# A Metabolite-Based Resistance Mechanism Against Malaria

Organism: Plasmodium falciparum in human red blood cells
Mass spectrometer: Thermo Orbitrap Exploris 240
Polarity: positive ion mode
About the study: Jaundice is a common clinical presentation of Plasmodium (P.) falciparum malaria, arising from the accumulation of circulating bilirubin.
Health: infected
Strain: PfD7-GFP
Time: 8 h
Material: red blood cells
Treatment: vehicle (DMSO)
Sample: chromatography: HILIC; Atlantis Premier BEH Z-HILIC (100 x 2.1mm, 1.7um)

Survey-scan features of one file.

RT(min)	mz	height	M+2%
16.15	892.760	1.7e5	-
16.15	894.406	1.7e5	-
16.15	793.472	1.6e5	-
16.15	88.580	1.5e5	-
16.15	795.313	1.5e5	-
16.15	835.493	1.3e5	-
16.17	794.683	3.7e5	-
16.17	805.793	3.5e5	-
16.17	891.353	3.0e5	-
16.17	844.775	2.8e5	-
16.17	837.885	2.8e5	-
16.17	756.350	2.7e5	-
16.17	794.630	2.7e5	-
16.17	793.945	2.4e5	-
16.17	723.478	2.2e5	-
16.17	839.776	2.2e5	-
16.17	836.998	1.8e5	-
16.17	896.880	1.2e5	-
16.18	759.301	4.9e5	-
16.18	893.234	4.3e5	-
16.18	844.830	2.3e5	-
16.18	846.550	2.2e5	-
16.18	848.884	1.5e5	-
16.18	892.526	1.2e5	-
16.20	838.053	4.2e5	-
16.20	800.155	3.7e5	-
16.20	795.999	3.5e5	-
16.20	757.651	3.4e5	-
16.20	893.936	3.3e5	-
16.20	758.300	3.2e5	-
16.20	799.997	3.0e5	-
16.20	839.609	2.7e5	-
16.20	758.600	2.1e5	-
16.20	891.410	1.8e5	-
16.20	759.998	1.5e5	-
16.20	793.418	1.4e5	-
16.20	886.117	1.1e5	-
16.20	167.154	9.1e4	-
16.21	843.442	5.4e5	-
16.21	839.053	4.1e5	-
16.21	890.116	4.1e5	-
16.21	850.447	3.3e5	-
16.21	779.426	3.0e5	-
16.21	794.525	2.6e5	-
16.21	721.526	2.5e5	-
16.21	838.386	2.4e5	-
16.21	797.632	2.4e5	-
16.21	836.330	1.6e5	-
16.21	890.235	1.6e5	-
16.21	885.797	1.4e5	-
16.21	802.101	1.4e5	-
16.23	721.192	5.1e5	-
16.23	893.293	4.1e5	-
16.23	838.274	3.0e5	-
16.23	813.056	2.7e5	-
16.23	846.606	2.4e5	-
16.23	894.465	2.0e5	-
16.23	886.644	1.7e5	-
16.23	889.349	1.5e5	-
16.23	98.981	1.0e5	-
16.24	842.110	3.9e5	-
16.24	888.055	3.8e5	-
16.24	837.107	3.0e5	-
16.24	843.331	3.0e5	-
16.24	813.215	2.9e5	-
16.24	857.669	2.8e5	-
16.24	758.500	2.5e5	-
16.24	802.471	2.5e5	-
16.24	849.164	2.0e5	-
16.24	836.385	1.4e5	-
16.26	857.368	4.6e5	-
16.26	796.051	4.1e5	-
16.26	721.096	4.1e5	-
16.26	759.150	2.8e5	-
16.26	805.423	2.4e5	-
16.26	756.550	2.4e5	-
16.26	858.448	2.3e5	-
16.26	837.274	2.2e5	-
16.26	887.056	1.7e5	-
16.26	795.050	1.5e5	-
16.26	758.000	1.5e5	-
16.26	845.829	1.3e5	-
16.27	759.451	5.1e5	-
16.27	840.610	4.9e5	-
16.27	779.608	3.7e5	-
16.27	838.164	3.7e5	-
16.27	723.430	2.6e5	-
16.27	839.109	2.6e5	-
16.27	797.737	2.3e5	-
16.27	813.267	2.0e5	-
16.27	802.207	1.9e5	-
16.27	772.505	1.6e5	-
16.27	800.419	1.5e5	-
16.27	779.882	1.4e5	-
16.29	799.052	3.9e5	-
16.29	892.939	3.2e5	-
16.29	858.170	3.0e5	-
16.29	887.464	2.7e5	-
16.29	799.890	2.7e5	-
16.29	794.945	2.6e5	-
